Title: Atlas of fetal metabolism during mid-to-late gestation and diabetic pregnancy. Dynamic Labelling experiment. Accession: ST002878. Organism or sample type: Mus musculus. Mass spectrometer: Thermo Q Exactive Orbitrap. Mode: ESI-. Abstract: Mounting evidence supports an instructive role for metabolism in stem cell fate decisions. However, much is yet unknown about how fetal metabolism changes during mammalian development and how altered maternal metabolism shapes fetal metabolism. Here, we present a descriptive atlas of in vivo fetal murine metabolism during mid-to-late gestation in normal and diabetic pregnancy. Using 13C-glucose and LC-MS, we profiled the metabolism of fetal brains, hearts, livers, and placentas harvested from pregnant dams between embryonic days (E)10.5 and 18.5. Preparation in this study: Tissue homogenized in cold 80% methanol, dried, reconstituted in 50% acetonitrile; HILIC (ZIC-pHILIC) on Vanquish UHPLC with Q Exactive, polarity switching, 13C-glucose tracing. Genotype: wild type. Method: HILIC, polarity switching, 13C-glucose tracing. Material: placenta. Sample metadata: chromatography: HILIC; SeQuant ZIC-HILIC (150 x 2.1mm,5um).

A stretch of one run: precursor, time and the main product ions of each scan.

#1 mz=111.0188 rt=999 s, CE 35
m/z 67.018:19, 69.000:18, 83.049:22, 106.861:21, 111.019:100.

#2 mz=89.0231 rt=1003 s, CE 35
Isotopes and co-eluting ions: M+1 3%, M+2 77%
m/z 53.996:6, 87.008:9, 89.023:100.

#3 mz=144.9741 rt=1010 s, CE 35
m/z 52.943:5, 56.994:100, 60.992:17, 71.049:8, 80.010:11, 83.049:15, 100.984:20, 101.059:17.

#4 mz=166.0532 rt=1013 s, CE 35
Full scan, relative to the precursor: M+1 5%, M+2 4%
m/z 79.956:36, 80.964:3, 166.053:100.

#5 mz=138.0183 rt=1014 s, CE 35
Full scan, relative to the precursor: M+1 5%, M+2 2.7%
m/z 54.972:4, 58.930:4, 84.107:3, 86.943:3, 108.020:30, 111.936:16, 123.030:4, 138.018:100.

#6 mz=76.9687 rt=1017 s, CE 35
m/z 58.970:1, 59.966:1, 76.969:100.

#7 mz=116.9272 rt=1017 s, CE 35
m/z 60.992:7, 72.968:2, 73.028:11, 95.000:1, 99.924:19, 116.927:100.

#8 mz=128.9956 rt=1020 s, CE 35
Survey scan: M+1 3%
m/z 58.992:73, 68.994:71, 85.028:6, 118.003:4, 128.996:100.

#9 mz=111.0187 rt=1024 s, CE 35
m/z 52.234:16, 53.400:17, 61.216:19, 91.185:28, 111.019:100.

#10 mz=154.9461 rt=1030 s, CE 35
m/z 76.968:1, 136.936:1, 154.946:100.

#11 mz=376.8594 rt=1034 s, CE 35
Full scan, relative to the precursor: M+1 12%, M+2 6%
m/z 166.053:12, 195.776:12, 217.160:13, 336.866:23, 376.860:100.

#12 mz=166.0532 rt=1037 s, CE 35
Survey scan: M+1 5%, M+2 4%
m/z 79.956:35, 80.964:3, 166.053:100.
